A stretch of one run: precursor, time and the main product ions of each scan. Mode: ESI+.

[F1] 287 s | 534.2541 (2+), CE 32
Mz = 74.060, rel = 64; Mz = 84.044, rel = 173
Mz = 84.081, rel = 335; Mz = 86.097, rel = 506
Mz = 101.071, rel = 140; Mz = 104.052, rel = 166
Mz = 106.050, rel = 62; Mz = 110.071, rel = 999
Mz = 128.107, rel = 94; Mz = 129.102, rel = 480
Mz = 167.092, rel = 105; Mz = 173.128, rel = 164
Mz = 178.061, rel = 64; Mz = 183.113, rel = 67
Mz = 187.145, rel = 124; Mz = 195.087, rel = 260
Mz = 201.122, rel = 160; Mz = 209.091, rel = 83
Mz = 226.120, rel = 64; Mz = 314.136, rel = 104
Mz = 416.207, rel = 76; Mz = 473.236, rel = 60
Mz = 481.734, rel = 122; Mz = 482.241, rel = 63
Mz = 529.239, rel = 68; Mz = 534.254, rel = 867
Mz = 606.563, rel = 120; Mz = 606.909, rel = 86

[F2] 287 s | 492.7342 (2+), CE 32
Mz = 70.065, rel = 938; Mz = 72.081, rel = 749
Mz = 84.044, rel = 742; Mz = 84.081, rel = 464
Mz = 86.096, rel = 281; Mz = 101.071, rel = 442
Mz = 102.055, rel = 579; Mz = 110.072, rel = 897
Mz = 129.102, rel = 816; Mz = 130.050, rel = 241
Mz = 141.066, rel = 220; Mz = 159.076, rel = 241
Mz = 187.144, rel = 999; Mz = 216.098, rel = 148
Mz = 259.091, rel = 162; Mz = 355.163, rel = 183
Mz = 438.702, rel = 145; Mz = 438.945, rel = 148
Mz = 477.241, rel = 383; Mz = 492.738, rel = 153
Mz = 576.307, rel = 166; Mz = 584.606, rel = 261
Mz = 584.930, rel = 274; Mz = 585.262, rel = 138
Mz = 609.812, rel = 381; Mz = 610.302, rel = 180
Mz = 645.823, rel = 296; Mz = 691.333, rel = 154

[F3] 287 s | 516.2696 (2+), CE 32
Mz = 72.081, rel = 435; Mz = 80.797, rel = 114
Mz = 86.096, rel = 658; Mz = 88.149, rel = 117
Mz = 110.072, rel = 190; Mz = 128.105, rel = 123
Mz = 129.103, rel = 118; Mz = 157.099, rel = 119
Mz = 173.126, rel = 280; Mz = 183.114, rel = 261
Mz = 187.143, rel = 286; Mz = 216.826, rel = 131
Mz = 221.814, rel = 115; Mz = 391.050, rel = 130
Mz = 439.152, rel = 118; Mz = 549.579, rel = 186
Mz = 584.598, rel = 999; Mz = 584.924, rel = 175
Mz = 827.859, rel = 232; Mz = 876.384, rel = 147

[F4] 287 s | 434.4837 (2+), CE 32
Mz = 70.065, rel = 80; Mz = 72.081, rel = 51
Mz = 84.045, rel = 53; Mz = 86.096, rel = 72
Mz = 98.096, rel = 110; Mz = 102.055, rel = 42
Mz = 110.072, rel = 670; Mz = 112.087, rel = 57
Mz = 128.071, rel = 47; Mz = 156.077, rel = 417
Mz = 183.112, rel = 37; Mz = 201.123, rel = 139
Mz = 202.126, rel = 124; Mz = 205.079, rel = 48
Mz = 209.129, rel = 52; Mz = 227.139, rel = 149
Mz = 229.119, rel = 38; Mz = 230.121, rel = 51
Mz = 241.130, rel = 49; Mz = 267.108, rel = 44
Mz = 335.169, rel = 91; Mz = 345.146, rel = 36
Mz = 403.695, rel = 71; Mz = 412.698, rel = 999
Mz = 413.199, rel = 167; Mz = 540.277, rel = 43
Mz = 641.325, rel = 49; Mz = 669.321, rel = 87

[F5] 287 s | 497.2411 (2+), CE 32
Mz = 70.065, rel = 149; Mz = 72.081, rel = 115
Mz = 84.045, rel = 177; Mz = 84.081, rel = 213
Mz = 86.096, rel = 477; Mz = 88.040, rel = 136
Mz = 101.071, rel = 81; Mz = 110.072, rel = 632
Mz = 129.103, rel = 286; Mz = 130.050, rel = 94
Mz = 141.102, rel = 91; Mz = 147.077, rel = 121
Mz = 156.102, rel = 90; Mz = 158.092, rel = 134
Mz = 183.112, rel = 105; Mz = 184.107, rel = 134
Mz = 201.124, rel = 999; Mz = 202.126, rel = 110
Mz = 229.117, rel = 104; Mz = 473.240, rel = 80
Mz = 478.582, rel = 290; Mz = 478.919, rel = 251
Mz = 497.242, rel = 260; Mz = 510.785, rel = 80
Mz = 546.290, rel = 126; Mz = 603.310, rel = 336
Mz = 603.818, rel = 242; Mz = 609.804, rel = 96

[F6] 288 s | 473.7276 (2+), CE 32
Mz = 70.065, rel = 119; Mz = 72.081, rel = 681
Mz = 84.045, rel = 338; Mz = 84.081, rel = 302
Mz = 96.044, rel = 131; Mz = 101.071, rel = 186
Mz = 102.055, rel = 360; Mz = 110.071, rel = 206
Mz = 118.086, rel = 177; Mz = 124.039, rel = 242
Mz = 129.102, rel = 827; Mz = 141.066, rel = 739
Mz = 159.076, rel = 999; Mz = 187.072, rel = 726
Mz = 213.123, rel = 112; Mz = 226.118, rel = 166
Mz = 239.150, rel = 198; Mz = 240.135, rel = 252
Mz = 244.131, rel = 114; Mz = 272.125, rel = 105
Mz = 302.101, rel = 110; Mz = 355.160, rel = 157
Mz = 361.206, rel = 243; Mz = 380.698, rel = 116
Mz = 456.217, rel = 105; Mz = 473.733, rel = 138
Mz = 489.265, rel = 147; Mz = 760.386, rel = 303

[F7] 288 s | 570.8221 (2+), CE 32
Mz = 84.045, rel = 197; Mz = 84.081, rel = 231
Mz = 86.096, rel = 417; Mz = 88.040, rel = 71
Mz = 101.071, rel = 64; Mz = 110.072, rel = 999
Mz = 129.103, rel = 308; Mz = 130.085, rel = 64
Mz = 136.076, rel = 156; Mz = 147.112, rel = 78
Mz = 156.076, rel = 82; Mz = 156.102, rel = 65
Mz = 159.076, rel = 116; Mz = 166.061, rel = 109
Mz = 183.113, rel = 100; Mz = 201.124, rel = 723
Mz = 209.139, rel = 66; Mz = 229.120, rel = 103
Mz = 237.132, rel = 75; Mz = 248.159, rel = 80
Mz = 399.749, rel = 109; Mz = 457.260, rel = 197
Mz = 498.268, rel = 82; Mz = 513.802, rel = 95
Mz = 526.259, rel = 65; Mz = 562.305, rel = 111
Mz = 570.822, rel = 313; Mz = 614.355, rel = 69

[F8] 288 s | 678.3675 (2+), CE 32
Mz = 110.071, rel = 597; Mz = 114.073, rel = 69
Mz = 129.103, rel = 278; Mz = 147.078, rel = 109
Mz = 201.125, rel = 212; Mz = 220.109, rel = 112
Mz = 237.136, rel = 103; Mz = 331.742, rel = 81
Mz = 564.808, rel = 87; Mz = 666.835, rel = 159
Mz = 669.865, rel = 92; Mz = 678.372, rel = 999

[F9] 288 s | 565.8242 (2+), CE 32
Mz = 84.081, rel = 318; Mz = 86.096, rel = 273
Mz = 129.102, rel = 999; Mz = 130.051, rel = 53
Mz = 130.107, rel = 38; Mz = 147.077, rel = 95
Mz = 185.164, rel = 50; Mz = 186.124, rel = 170
Mz = 215.139, rel = 95; Mz = 217.082, rel = 39
Mz = 234.109, rel = 102; Mz = 240.134, rel = 118
Mz = 243.135, rel = 68; Mz = 258.144, rel = 36
Mz = 297.159, rel = 41; Mz = 315.170, rel = 34
Mz = 371.229, rel = 62; Mz = 419.228, rel = 90
Mz = 444.761, rel = 169; Mz = 445.262, rel = 58
Mz = 484.313, rel = 88; Mz = 509.286, rel = 38
Mz = 548.266, rel = 97; Mz = 565.825, rel = 859
Mz = 583.386, rel = 33; Mz = 647.339, rel = 123
Mz = 760.423, rel = 91; Mz = 888.523, rel = 33

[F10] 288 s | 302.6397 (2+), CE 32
Mz = 72.081, rel = 284; Mz = 81.070, rel = 60
Mz = 85.028, rel = 375; Mz = 88.040, rel = 129
Mz = 90.055, rel = 634; Mz = 110.071, rel = 593
Mz = 119.049, rel = 71; Mz = 123.081, rel = 72
Mz = 124.040, rel = 74; Mz = 136.076, rel = 443
Mz = 166.062, rel = 231; Mz = 205.083, rel = 85
Mz = 209.142, rel = 125; Mz = 222.123, rel = 62
Mz = 225.113, rel = 109; Mz = 228.114, rel = 131
Mz = 237.134, rel = 126; Mz = 258.112, rel = 161
Mz = 270.635, rel = 117; Mz = 273.134, rel = 180
Mz = 284.103, rel = 319; Mz = 301.129, rel = 999
Mz = 334.154, rel = 95; Mz = 352.161, rel = 176
Mz = 380.162, rel = 67; Mz = 400.200, rel = 257
Mz = 515.223, rel = 355; Mz = 516.230, rel = 101

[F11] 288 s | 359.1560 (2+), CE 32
Mz = 70.065, rel = 325; Mz = 72.081, rel = 509
Mz = 84.045, rel = 395; Mz = 88.039, rel = 394
Mz = 102.055, rel = 403; Mz = 112.087, rel = 253
Mz = 130.050, rel = 289; Mz = 140.035, rel = 181
Mz = 142.087, rel = 106; Mz = 148.061, rel = 240
Mz = 152.070, rel = 352; Mz = 157.109, rel = 159
Mz = 195.113, rel = 109; Mz = 213.125, rel = 245
Mz = 239.102, rel = 301; Mz = 239.151, rel = 139
Mz = 241.084, rel = 119; Mz = 241.129, rel = 154
Mz = 257.113, rel = 447; Mz = 259.093, rel = 170
Mz = 304.160, rel = 109; Mz = 306.636, rel = 171
Mz = 336.167, rel = 155; Mz = 397.199, rel = 129
Mz = 415.193, rel = 202; Mz = 416.181, rel = 112
Mz = 433.204, rel = 999; Mz = 434.207, rel = 148

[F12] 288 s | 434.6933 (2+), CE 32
Mz = 70.065, rel = 63; Mz = 72.080, rel = 48
Mz = 86.096, rel = 78; Mz = 98.097, rel = 119
Mz = 102.055, rel = 46; Mz = 110.072, rel = 709
Mz = 112.087, rel = 65; Mz = 128.070, rel = 48
Mz = 156.077, rel = 441; Mz = 183.112, rel = 43
Mz = 201.123, rel = 209; Mz = 202.127, rel = 224
Mz = 205.082, rel = 104; Mz = 206.084, rel = 60
Mz = 209.129, rel = 64; Mz = 227.139, rel = 163
Mz = 229.119, rel = 74; Mz = 230.120, rel = 72
Mz = 241.129, rel = 56; Mz = 267.108, rel = 49
Mz = 335.168, rel = 82; Mz = 345.147, rel = 50
Mz = 403.694, rel = 70; Mz = 412.699, rel = 999
Mz = 413.199, rel = 336; Mz = 540.279, rel = 46
Mz = 641.330, rel = 53; Mz = 669.319, rel = 80

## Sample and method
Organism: Homo sapiens
Acquired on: Thermo Q Exactive HF-X Orbitrap
Material: seminal plasma
Clinical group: low semen quality
Birth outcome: Not-live birth
Run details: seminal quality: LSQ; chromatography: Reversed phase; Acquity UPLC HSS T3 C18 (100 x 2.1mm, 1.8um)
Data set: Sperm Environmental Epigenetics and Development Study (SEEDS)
